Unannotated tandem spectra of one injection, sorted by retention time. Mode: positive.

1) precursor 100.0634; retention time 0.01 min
mz: 85.0401, int: 100
mz: 83.0859, int: 11
mz: 91.0050, int: 6

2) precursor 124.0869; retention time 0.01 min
mz: 124.0870, int: 100
mz: 83.0564, int: 71
mz: 82.0531, int: 42
mz: 83.0503, int: 13

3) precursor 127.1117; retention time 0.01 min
mz: 109.1014, int: 100
mz: 81.0704, int: 23
mz: 127.1117, int: 13
mz: 85.0653, int: 11
mz: 109.0648, int: 7
mz: 79.0548, int: 5
mz: 99.0807, int: 2
mz: 83.0861, int: 2

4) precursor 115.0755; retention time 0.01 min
mz: 97.0652, int: 100
mz: 115.0756, int: 57
mz: 79.0547, int: 10
mz: 97.1016, int: 4
mz: 97.0288, int: 2

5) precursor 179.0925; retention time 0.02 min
mz: 137.0821, int: 100
mz: 95.0608, int: 20
mz: 179.0927, int: 15
mz: 120.0558, int: 4
mz: 161.0822, int: 3

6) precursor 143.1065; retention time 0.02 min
mz: 83.0860, int: 100
mz: 97.1015, int: 91
mz: 143.1065, int: 60
mz: 125.0960, int: 43
mz: 97.0652, int: 33
mz: 107.0858, int: 32
mz: 85.0652, int: 26
mz: 81.0704, int: 19
mz: 111.0805, int: 19
mz: 125.0598, int: 7
mz: 83.0496, int: 7
mz: 128.0626, int: 7
mz: 79.0548, int: 5
mz: 106.0672, int: 5
mz: 81.0443, int: 4

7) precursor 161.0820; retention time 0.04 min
mz: 161.0823, int: 100
mz: 120.0558, int: 56
mz: 93.0452, int: 33
mz: 121.0636, int: 17
mz: 119.0606, int: 14
mz: 96.0448, int: 13
mz: 134.0714, int: 12
mz: 95.0609, int: 11
mz: 92.0498, int: 7
mz: 79.0298, int: 7
mz: 111.0559, int: 6
mz: 133.0648, int: 4
mz: 105.0704, int: 4
mz: 107.0607, int: 4
mz: 108.0560, int: 3
mz: 117.0701, int: 3
mz: 136.0506, int: 3
mz: 94.0406, int: 3
mz: 144.0553, int: 3
mz: 119.0859, int: 3
mz: 105.0452, int: 2
mz: 91.0550, int: 1
mz: 94.0530, int: 1
mz: 81.0453, int: 1

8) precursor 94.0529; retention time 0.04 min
mz: 94.0530, int: 100
mz: 79.0549, int: 6
mz: 92.0579, int: 4

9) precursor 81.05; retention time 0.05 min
mz: 79.0548, int: 100

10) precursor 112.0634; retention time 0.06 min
mz: 112.0634, int: 100
mz: 83.0609, int: 22
mz: 94.0656, int: 6
mz: 94.0734, int: 5

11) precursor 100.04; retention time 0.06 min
mz: 85.0401, int: 100
mz: 100.0397, int: 14
mz: 83.0860, int: 10
mz: 82.0738, int: 10

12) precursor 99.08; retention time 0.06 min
mz: 81.0704, int: 100
mz: 99.0807, int: 29
mz: 79.0547, int: 22

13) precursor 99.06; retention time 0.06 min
mz: 81.0704, int: 100
mz: 79.0548, int: 24

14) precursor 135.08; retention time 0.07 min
mz: 107.0857, int: 100
mz: 135.0802, int: 84
mz: 107.0494, int: 67
mz: 79.0547, int: 34
mz: 95.0495, int: 29
mz: 93.0703, int: 23
mz: 94.0528, int: 19
mz: 93.0452, int: 17
mz: 91.0547, int: 10
mz: 117.0699, int: 10
mz: 95.0607, int: 8
mz: 105.0700, int: 5
mz: 89.0602, int: 2
mz: 119.0855, int: 2
mz: 109.0652, int: 2
mz: 120.0405, int: 2
mz: 105.0339, int: 2

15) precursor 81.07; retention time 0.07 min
mz: 81.0704, int: 100
mz: 79.0548, int: 72

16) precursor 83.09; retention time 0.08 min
mz: 83.0497, int: 100
mz: 83.0860, int: 31
mz: 83.0608, int: 20
mz: 83.0252, int: 2

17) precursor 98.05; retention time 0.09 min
mz: 98.0479, int: 100
mz: 80.0134, int: 8
mz: 81.0575, int: 7

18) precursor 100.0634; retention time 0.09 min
mz: 85.0401, int: 100
mz: 82.0737, int: 11
mz: 83.0859, int: 9
mz: 100.0640, int: 9

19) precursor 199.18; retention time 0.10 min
mz: 199.1805, int: 100
mz: 111.1170, int: 79
mz: 100.0759, int: 71
mz: 83.0860, int: 28
mz: 97.1015, int: 8
mz: 135.0798, int: 5
mz: 98.8970, int: 4

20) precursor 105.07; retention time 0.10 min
mz: 105.0701, int: 100
mz: 95.0495, int: 16
mz: 79.0547, int: 15
mz: 103.0545, int: 14
mz: 77.0392, int: 2

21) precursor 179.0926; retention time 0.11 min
mz: 137.0821, int: 100
mz: 95.0608, int: 17
mz: 179.0928, int: 15
mz: 161.0823, int: 3
mz: 120.0558, int: 3

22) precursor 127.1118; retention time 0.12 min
mz: 109.1014, int: 100
mz: 81.0704, int: 20
mz: 127.1117, int: 11
mz: 109.0652, int: 10
mz: 85.0653, int: 10
mz: 83.0863, int: 3
mz: 79.0548, int: 2

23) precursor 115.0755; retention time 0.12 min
mz: 97.0652, int: 100
mz: 115.0756, int: 53
mz: 79.0548, int: 10
mz: 97.1016, int: 4

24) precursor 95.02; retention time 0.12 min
mz: 95.0166, int: 100
mz: 93.0703, int: 5
mz: 79.9934, int: 1
mz: 91.0550, int: 1

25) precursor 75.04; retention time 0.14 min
mz: 75.0447, int: 100
mz: 75.0266, int: 27
mz: 75.1004, int: 2

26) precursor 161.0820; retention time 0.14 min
mz: 161.0820, int: 100
mz: 120.0557, int: 71
mz: 93.0451, int: 38
mz: 121.0636, int: 17
mz: 119.0604, int: 17
mz: 134.0712, int: 14
mz: 96.0447, int: 13
mz: 133.0647, int: 13
mz: 95.0608, int: 12
mz: 105.0702, int: 8
mz: 119.0855, int: 6
mz: 117.0702, int: 6
mz: 111.0557, int: 6
mz: 92.0499, int: 6
mz: 79.0296, int: 5
mz: 108.0560, int: 4
mz: 133.1014, int: 4
mz: 136.0505, int: 2
mz: 91.0548, int: 2
mz: 107.0605, int: 2
mz: 143.0856, int: 2
mz: 94.0405, int: 2
mz: 88.0221, int: 2
mz: 105.0451, int: 2

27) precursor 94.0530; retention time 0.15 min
mz: 94.0530, int: 100
mz: 79.0549, int: 10
mz: 92.0581, int: 8

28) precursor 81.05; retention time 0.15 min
mz: 79.0548, int: 100

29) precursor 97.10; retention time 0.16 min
mz: 79.0549, int: 100
mz: 97.1017, int: 70
mz: 82.9501, int: 15

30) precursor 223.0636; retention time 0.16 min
mz: 149.0232, int: 100
mz: 84.9604, int: 16
mz: 150.9512, int: 11
mz: 95.0852, int: 11
mz: 112.0544, int: 9
mz: 161.1920, int: 9

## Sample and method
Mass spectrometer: Q Exactive
Run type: standard
Material: mixture of 137 standard compounds
Method: Q Exactive
Dose: 10 uM
Study: 137 Standarts QE No Background
